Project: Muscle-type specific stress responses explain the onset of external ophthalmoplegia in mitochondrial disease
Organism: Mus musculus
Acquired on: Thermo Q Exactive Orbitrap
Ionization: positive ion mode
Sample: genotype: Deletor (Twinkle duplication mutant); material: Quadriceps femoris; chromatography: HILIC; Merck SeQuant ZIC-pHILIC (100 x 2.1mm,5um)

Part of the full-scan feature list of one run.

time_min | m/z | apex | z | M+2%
7.11 | 114.091 | 1.9e5 | - | -
7.13 | 64.016 | 2.1e6 | - | -
7.13 | 100.076 | 9.3e5 | - | -
7.13 | 150.054 | 9.2e5 | - | -
7.13 | 102.055 | 8.2e5 | - | -
7.13 | 137.002 | 7.2e5 | - | -
7.13 | 186.074 | 7.0e5 | - | -
7.13 | 87.026 | 6.0e5 | - | -
7.13 | 69.045 | 4.4e5 | - | -
7.13 | 178.073 | 4.2e5 | - | -
7.13 | 59.684 | 4.2e5 | - | -
7.13 | 137.029 | 3.5e5 | - | -
7.13 | 203.032 | 2.9e5 | - | -
7.13 | 151.065 | 2.6e5 | - | -
7.13 | 327.008 | 2.2e5 | - | -
7.13 | 55.029 | 2.2e5 | - | -
7.13 | 191.111 | 2.0e5 | - | -
7.15 | 352.992 | 6.0e5 | - | -
7.15 | 310.176 | 5.3e5 | - | -
7.15 | 577.125 | 4.0e5 | - | -
7.15 | 361.146 | 3.4e5 | - | -
7.15 | 354.990 | 2.5e5 | - | -
7.15 | 160.043 | 2.3e5 | - | -
7.15 | 248.048 | 2.1e5 | - | -
7.17 | 137.050 | 2.5e6 | - | -
7.17 | 248.160 | 1.2e6 | - | -
7.17 | 269.100 | 1.1e6 | - | -
7.17 | 372.152 | 9.2e5 | 1 | -
7.17 | 270.145 | 4.2e5 | - | -
7.17 | 246.130 | 3.8e5 | - | -
7.17 | 124.059 | 3.1e5 | - | -
7.17 | 119.016 | 2.7e5 | - | -
7.17 | 56.014 | 2.6e5 | - | -
7.17 | 518.132 | 2.2e5 | - | -
7.17 | 407.001 | 1.5e5 | - | -
7.19 | 309.050 | 3.7e5 | - | -
7.19 | 310.046 | 3.4e5 | - | -
7.19 | 196.984 | 3.4e5 | - | -
7.19 | 187.037 | 3.0e5 | - | -
7.19 | 183.102 | 2.2e5 | - | -
7.19 | 115.070 | 1.7e5 | - | -
7.19 | 249.989 | 1.4e5 | - | -
7.19 | 114.055 | 1.4e5 | - | -
7.21 | 329.026 | 2.0e6 | 1 | -
7.21 | 345.000 | 5.8e5 | - | -
7.21 | 195.088 | 2.6e5 | - | -
7.21 | 175.072 | 2.5e5 | - | -
7.21 | 212.958 | 2.1e5 | - | -
7.21 | 202.048 | 1.3e5 | - | -
7.23 | 382.147 | 5.9e5 | - | -
7.23 | 326.160 | 2.8e5 | - | -
7.23 | 142.086 | 1.9e5 | - | -
7.23 | 128.071 | 1.7e5 | - | -
7.23 | 196.081 | 1.5e5 | - | -
7.23 | 351.008 | 1.3e5 | - | -
7.25 | 213.124 | 1.9e6 | 1 | -
7.25 | 236.165 | 4.6e5 | - | -
7.25 | 136.043 | 2.7e5 | - | -
7.25 | 129.066 | 1.5e5 | - | -
7.27 | 234.077 | 1.8e6 | 1 | -
7.27 | 239.139 | 1.4e6 | - | -
7.27 | 190.108 | 1.3e6 | - | -
7.27 | 59.061 | 9.7e5 | - | -
7.27 | 74.071 | 5.6e5 | - | -
7.27 | 176.128 | 5.1e5 | - | -
7.27 | 86.060 | 4.1e5 | - | -
7.27 | 146.081 | 3.4e5 | - | -
7.27 | 413.008 | 2.9e5 | - | -
7.27 | 202.992 | 2.4e5 | - | -
7.27 | 90.091 | 2.0e5 | - | -
7.27 | 357.188 | 2.0e5 | - | -
7.27 | 130.050 | 1.4e5 | - | -
7.27 | 146.027 | 1.3e5 | - | -
7.27 | 156.139 | 1.1e5 | - | -
7.27 | 168.946 | 1.1e5 | - | -
7.27 | 228.233 | 1.1e5 | - | -
7.29 | 144.982 | 3.7e5 | - | -
7.29 | 213.113 | 1.3e5 | - | -
7.31 | 329.005 | 2.2e5 | - | -
7.31 | 227.070 | 1.7e5 | - | -
7.31 | 256.166 | 1.5e5 | - | -
7.31 | 134.081 | 1.5e5 | - | -
7.31 | 120.066 | 1.2e5 | - | -
7.33 | 174.149 | 3.2e5 | - | -
7.33 | 184.920 | 2.5e5 | - | -
7.33 | 315.159 | 1.4e5 | - | -
7.33 | 149.024 | 1.3e5 | - | -
7.37 | 144.928 | 2.3e6 | - | -
7.37 | 202.180 | 1.8e6 | 1 | -
7.37 | 166.087 | 9.7e5 | - | -
7.37 | 136.062 | 4.5e5 | - | -
7.37 | 146.060 | 3.8e5 | - | -
7.37 | 175.002 | 3.1e5 | - | -
7.37 | 137.081 | 2.3e5 | - | -
7.37 | 146.926 | 1.6e5 | - | -
7.37 | 262.165 | 1.4e5 | - | -
7.37 | 59.073 | 1.1e5 | - | -
7.39 | 173.042 | 2.4e5 | - | -
7.39 | 171.028 | 2.2e5 | - | -
7.39 | 158.081 | 1.3e5 | - | -
7.39 | 205.082 | 1.1e5 | - | -
7.41 | 132.077 | 3.4e5 | - | -
7.41 | 275.160 | 1.7e5 | - | -
7.41 | 203.139 | 1.3e5 | - | -
7.43 | 228.098 | 2.6e6 | 1 | -
7.43 | 229.167 | 5.2e5 | - | -
7.43 | 167.107 | 1.6e5 | - | -
7.43 | 189.016 | 1.4e5 | - | -
7.43 | 266.866 | 1.2e5 | - | -
7.43 | 229.061 | 1.1e5 | - | -
7.44 | 144.928 | 2.0e6 | - | -
7.44 | 265.035 | 6.8e5 | - | -
7.44 | 229.170 | 2.2e5 | - | -
7.44 | 143.073 | 1.5e5 | - | -
7.44 | 223.116 | 1.2e5 | - | -
7.46 | 298.151 | 4.3e5 | - | -
7.46 | 138.060 | 2.4e5 | - | -
7.46 | 287.017 | 2.1e5 | - | -
7.46 | 205.089 | 1.6e5 | - | -
7.46 | 138.062 | 1.5e5 | - | -
7.46 | 188.062 | 1.3e5 | - | -
7.46 | 313.176 | 1.3e5 | - | -
7.46 | 174.113 | 1.2e5 | - | -
7.48 | 146.060 | 1.2e6 | 1 | -
7.48 | 182.048 | 4.3e5 | - | -
7.48 | 249.061 | 3.5e5 | - | -
7.48 | 206.095 | 2.0e5 | - | -
7.48 | 416.185 | 1.8e5 | - | -
7.48 | 89.071 | 1.5e5 | - | -
7.48 | 409.187 | 1.2e5 | - | -
7.48 | 227.079 | 1.1e5 | - | -
7.48 | 172.097 | 1.1e5 | - | -
7.50 | 287.135 | 2.5e6 | 1 | -
7.50 | 223.034 | 1.9e6 | - | -
7.50 | 144.081 | 1.2e6 | 1 | -
7.50 | 134.118 | 9.3e5 | - | -
7.50 | 170.060 | 8.9e5 | 1 | -
7.50 | 243.053 | 7.6e5 | 1 | -
7.50 | 159.092 | 6.7e5 | - | -
7.50 | 281.009 | 5.3e5 | 1 | -
7.50 | 245.017 | 4.0e5 | - | -
7.50 | 132.081 | 3.3e5 | - | -
7.50 | 261.145 | 3.1e5 | - | -
7.50 | 118.065 | 2.9e5 | - | -
7.50 | 336.159 | 2.4e5 | - | -
7.50 | 121.040 | 2.3e5 | - | -
7.50 | 147.077 | 2.0e5 | - | -
7.50 | 160.076 | 1.9e5 | - | -
7.50 | 162.076 | 1.6e5 | - | -
7.50 | 209.069 | 1.6e5 | - | -
7.50 | 130.065 | 1.6e5 | - | -
7.50 | 405.142 | 1.6e5 | - | -
7.50 | 244.129 | 1.5e5 | - | -
7.50 | 142.065 | 1.5e5 | - | -
7.50 | 212.084 | 1.4e5 | - | -
7.50 | 203.057 | 1.3e5 | - | -
7.50 | 156.077 | 1.2e5 | - | -
7.50 | 140.047 | 1.1e5 | - | -
7.52 | 298.946 | 1.5e5 | - | -
7.52 | 282.972 | 1.3e5 | - | -
7.56 | 239.008 | 1.6e6 | 1 | 8
7.56 | 59.061 | 1.0e6 | - | -
7.56 | 260.990 | 1.0e6 | 1 | -
7.56 | 224.038 | 1.5e5 | - | -
7.56 | 210.170 | 1.2e5 | - | -
7.58 | 61.040 | 1.8e6 | - | -
7.58 | 140.144 | 8.1e5 | - | -
7.58 | 302.991 | 2.7e5 | - | -
7.58 | 218.079 | 2.1e5 | - | -
7.58 | 119.070 | 1.7e5 | - | -
7.58 | 101.060 | 1.5e5 | - | -
7.58 | 278.962 | 1.4e5 | - | -
7.58 | 245.161 | 1.4e5 | - | -
7.58 | 135.121 | 1.1e5 | - | -
7.60 | 123.055 | 2.4e6 | - | -
7.60 | 276.964 | 7.1e5 | - | -
7.60 | 286.115 | 6.5e5 | 1 | -
7.60 | 257.125 | 4.9e5 | - | -
7.60 | 222.097 | 1.2e5 | - | -
7.62 | 246.095 | 4.3e5 | - | -
7.62 | 258.109 | 2.0e5 | - | -
7.66 | 205.119 | 2.8e5 | - | -
7.66 | 208.134 | 1.4e5 | - | -
7.66 | 384.188 | 1.1e5 | - | -
7.66 | 180.079 | 1.1e5 | - | -
7.68 | 229.145 | 4.3e5 | - | -
7.70 | 116.103 | 6.4e5 | - | -
7.70 | 116.101 | 1.8e5 | - | -
7.70 | 116.117 | 1.1e5 | - | -
7.70 | 116.099 | 1.1e5 | - | -
7.70 | 327.195 | 1.1e5 | - | -
7.72 | 112.051 | 1.2e6 | - | -
7.72 | 220.118 | 6.5e5 | 1 | -
7.72 | 255.145 | 4.7e5 | - | -
7.72 | 116.112 | 3.2e5 | - | -
7.72 | 282.840 | 2.6e5 | - | -
7.72 | 188.092 | 2.0e5 | - | -
7.72 | 141.147 | 1.1e5 | - | -
7.74 | 262.069 | 1.5e6 | 1 | 8
7.74 | 200.894 | 3.5e5 | - | -
7.74 | 229.140 | 2.2e5 | - | -
7.74 | 267.108 | 1.3e5 | - | -
7.74 | 182.103 | 1.2e5 | - | -
7.76 | 99.081 | 2.6e6 | 1 | -
7.76 | 82.053 | 1.9e6 | - | -
7.76 | 61.040 | 1.9e6 | - | -
7.76 | 64.016 | 8.8e5 | - | -
7.76 | 284.134 | 7.8e5 | 1 | -
7.76 | 138.066 | 3.4e5 | - | -
7.76 | 88.076 | 3.2e5 | - | -
7.76 | 122.946 | 2.7e5 | - | -
7.76 | 80.954 | 2.5e5 | - | -
7.76 | 384.215 | 1.7e5 | - | -
7.76 | 295.129 | 1.6e5 | - | -
7.76 | 130.061 | 1.2e5 | - | -
7.76 | 175.072 | 1.1e5 | - | -
7.76 | 305.064 | 1.1e5 | - | -
7.76 | 332.134 | 1.1e5 | - | -
7.78 | 204.134 | 3.7e5 | - | -
7.78 | 129.102 | 1.2e5 | - | -
7.80 | 78.956 | 2.3e6 | - | -
7.80 | 148.097 | 1.3e6 | - | -
7.80 | 192.175 | 1.8e5 | - | -
7.80 | 197.005 | 1.1e5 | - | -
7.82 | 117.104 | 3.3e5 | - | -
7.82 | 300.192 | 2.8e5 | - | -
7.82 | 359.193 | 1.9e5 | - | -
7.82 | 83.056 | 1.1e5 | - | -
7.84 | 228.953 | 1.1e6 | 1 | 17
7.84 | 367.144 | 9.5e5 | 1 | -
7.84 | 266.075 | 8.4e5 | 1 | -
7.84 | 250.935 | 7.2e5 | - | -
7.84 | 153.041 | 6.3e5 | - | -
7.84 | 212.979 | 6.2e5 | - | -
7.84 | 188.128 | 4.5e5 | 1 | -
7.84 | 304.031 | 3.7e5 | - | -
7.84 | 225.132 | 3.4e5 | - | -
7.84 | 268.907 | 2.8e5 | - | -
7.84 | 74.024 | 1.8e5 | - | -
7.84 | 104.076 | 1.6e5 | - | -
7.84 | 300.156 | 1.1e5 | - | -
7.84 | 252.933 | 1.1e5 | - | -
7.85 | 487.179 | 1.6e6 | 1 | -
7.85 | 148.097 | 1.6e6 | 1 | -
7.85 | 178.108 | 7.7e5 | - | -
7.85 | 320.005 | 6.9e5 | - | -
7.85 | 190.997 | 4.2e5 | - | -
7.85 | 177.087 | 4.1e5 | - | -
7.85 | 246.080 | 2.7e5 | - | -
7.85 | 228.069 | 2.5e5 | - | -
7.85 | 70.065 | 2.3e5 | - | -
7.85 | 493.137 | 2.1e5 | - | -
7.85 | 455.181 | 2.0e5 | - | -
7.85 | 245.090 | 1.4e5 | - | -
7.85 | 525.135 | 1.2e5 | - | -
7.85 | 234.961 | 1.2e5 | - | -
7.89 | 266.909 | 1.2e6 | 1 | -
7.89 | 72.081 | 1.0e6 | - | -
7.89 | 155.011 | 4.5e5 | - | -
7.89 | 127.050 | 4.3e5 | - | -
7.89 | 230.922 | 2.5e5 | - | -
7.89 | 189.124 | 1.5e5 | - | -
7.89 | 357.152 | 1.5e5 | - | -
7.89 | 172.037 | 1.2e5 | - | -
7.89 | 214.948 | 1.1e5 | - | -
7.91 | 134.118 | 1.5e6 | - | -
7.91 | 59.061 | 9.8e5 | - | -
7.91 | 215.139 | 3.3e5 | - | -
7.91 | 105.068 | 2.0e5 | - | -
7.91 | 192.967 | 1.3e5 | - | -
7.91 | 286.176 | 1.2e5 | - | -
7.93 | 222.113 | 6.9e5 | - | -
7.93 | 218.114 | 4.0e5 | - | -
7.93 | 337.187 | 1.1e5 | - | -
7.95 | 61.040 | 1.4e6 | - | -
7.95 | 232.041 | 3.6e5 | - | -
7.95 | 139.073 | 1.1e5 | - | -
7.97 | 204.087 | 2.4e5 | - | -
7.97 | 143.082 | 2.4e5 | - | -
7.97 | 265.138 | 2.4e5 | - | -
7.97 | 164.067 | 1.4e5 | - | -
7.97 | 171.102 | 1.2e5 | - | -
7.99 | 194.118 | 6.3e5 | - | -
7.99 | 186.185 | 3.1e5 | - | -
7.99 | 285.156 | 1.5e5 | - | -
7.99 | 281.153 | 1.4e5 | - | -
7.99 | 211.119 | 1.3e5 | - | -
8.01 | 164.074 | 2.4e6 | 1 | -
8.01 | 214.091 | 1.4e6 | 1 | -
8.01 | 218.175 | 2.4e5 | - | -
8.01 | 214.099 | 2.3e5 | - | -
8.01 | 222.149 | 2.2e5 | - | -
8.01 | 196.097 | 1.9e5 | - | -
8.01 | 193.134 | 1.9e5 | - | -
8.01 | 302.980 | 1.6e5 | - | -
8.01 | 186.076 | 1.3e5 | - | -
8.01 | 215.128 | 1.2e5 | - | -
8.01 | 205.144 | 1.2e5 | - | -
8.01 | 157.170 | 1.1e5 | - | -
8.03 | 118.090 | 7.8e5 | - | -
8.03 | 118.081 | 3.9e5 | - | -
8.03 | 55.055 | 3.8e5 | - | -
8.03 | 233.991 | 3.4e5 | - | -
8.03 | 260.053 | 2.3e5 | - | -
8.03 | 178.880 | 1.7e5 | - | -
8.03 | 297.156 | 1.6e5 | - | -
8.03 | 80.050 | 1.4e5 | - | -
8.03 | 265.024 | 1.3e5 | - | -
8.05 | 147.048 | 1.6e6 | 1 | 5
8.05 | 320.989 | 1.6e5 | - | -
8.07 | 159.113 | 4.6e5 | 1 | -
8.07 | 134.081 | 2.3e5 | - | -
8.07 | 329.174 | 2.1e5 | - | -
8.07 | 204.098 | 1.2e5 | - | -
8.07 | 233.138 | 1.0e5 | - | -
8.09 | 262.069 | 1.3e6 | - | -
8.09 | 198.124 | 6.1e5 | 1 | -
8.09 | 55.055 | 3.8e5 | - | -
8.09 | 249.965 | 3.7e5 | - | -
8.09 | 193.998 | 2.9e5 | - | -
8.09 | 356.218 | 2.3e5 | - | -
8.09 | 261.145 | 1.3e5 | - | -
8.09 | 331.910 | 1.2e5 | - | -
8.11 | 118.083 | 1.1e6 | - | -
8.11 | 96.081 | 2.4e5 | - | -
8.11 | 118.094 | 2.3e5 | - | -
8.11 | 86.909 | 2.2e5 | - | -
8.11 | 176.867 | 2.1e5 | - | -
8.11 | 118.099 | 1.5e5 | - | -
8.11 | 73.078 | 1.2e5 | - | -
8.13 | 102.091 | 9.8e5 | 1 | -
8.13 | 118.052 | 3.1e5 | - | -
8.13 | 140.878 | 2.1e5 | - | -
8.13 | 343.163 | 1.9e5 | - | -
8.13 | 118.122 | 1.8e5 | - | -
8.15 | 224.113 | 2.5e6 | 1 | -
8.15 | 206.103 | 6.3e5 | 1 | -
8.15 | 184.064 | 2.4e5 | - | -
8.15 | 119.093 | 1.4e5 | - | -
8.17 | 204.123 | 2.7e6 | - | -
8.17 | 213.099 | 2.2e6 | - | -
8.17 | 61.040 | 1.5e6 | - | -
8.17 | 244.129 | 1.2e6 | 1 | -
8.17 | 216.868 | 1.2e6 | - | -
8.17 | 131.090 | 9.6e5 | 1 | -
8.17 | 84.081 | 5.7e5 | - | -
8.17 | 176.867 | 3.5e5 | - | -
8.17 | 260.858 | 3.3e5 | - | -
8.17 | 218.866 | 2.7e5 | - | -
8.17 | 147.077 | 2.6e5 | - | -
8.17 | 219.134 | 2.2e5 | - | -
8.17 | 175.002 | 1.9e5 | - | -
8.17 | 94.927 | 1.8e5 | - | -
8.17 | 212.087 | 1.6e5 | - | -
8.17 | 152.057 | 1.5e5 | - | -
8.17 | 248.124 | 1.4e5 | - | -
8.17 | 144.102 | 1.3e5 | - | -
8.17 | 130.081 | 1.2e5 | - | -
8.19 | 273.048 | 1.9e6 | 1 | 7
8.19 | 203.103 | 9.1e5 | 1 | -
8.19 | 176.128 | 7.8e5 | 1 | -
8.19 | 235.093 | 2.4e5 | - | -
8.19 | 233.132 | 2.1e5 | - | -
8.19 | 146.118 | 1.8e5 | - | -
8.19 | 190.013 | 1.5e5 | - | -
8.19 | 379.137 | 1.4e5 | - | -
8.19 | 156.139 | 1.1e5 | - | -
8.19 | 145.097 | 1.1e5 | - | -
8.21 | 288.203 | 1.4e5 | - | -
8.22 | 103.050 | 2.4e5 | - | -
8.22 | 293.161 | 1.5e5 | - | -
8.22 | 212.108 | 1.1e5 | - | -
8.22 | 262.856 | 1.1e5 | - | -
8.24 | 378.133 | 1.1e6 | - | -
8.24 | 277.095 | 3.4e5 | - | -
8.24 | 416.089 | 2.8e5 | - | -
8.24 | 330.203 | 2.3e5 | - | -
8.24 | 454.045 | 1.4e5 | - | -
8.26 | 176.868 | 4.8e5 | - | -
8.26 | 216.123 | 3.3e5 | - | -
8.28 | 79.990 | 9.9e5 | - | -
8.28 | 166.073 | 2.7e5 | - | -
8.28 | 143.082 | 2.5e5 | - | -
8.28 | 460.770 | 2.1e5 | - | -
8.28 | 322.858 | 1.1e5 | - | -
8.30 | 70.065 | 4.1e5 | - | -
8.30 | 204.029 | 1.1e5 | - | -
8.32 | 215.139 | 7.1e5 | 1 | -
8.34 | 360.814 | 3.1e5 | - | -
8.34 | 203.139 | 1.9e5 | - | -
8.34 | 95.060 | 1.7e5 | - | -
8.34 | 229.139 | 1.6e5 | - | -
8.36 | 202.180 | 1.2e6 | - | -
8.36 | 94.926 | 2.9e5 | - | -
8.36 | 214.082 | 1.4e5 | - | -
8.36 | 125.071 | 1.1e5 | - | -
8.36 | 208.155 | 1.1e5 | - | -
8.38 | 104.071 | 2.7e6 | - | -
8.38 | 123.055 | 1.8e6 | - | -
8.38 | 298.814 | 1.1e6 | - | -
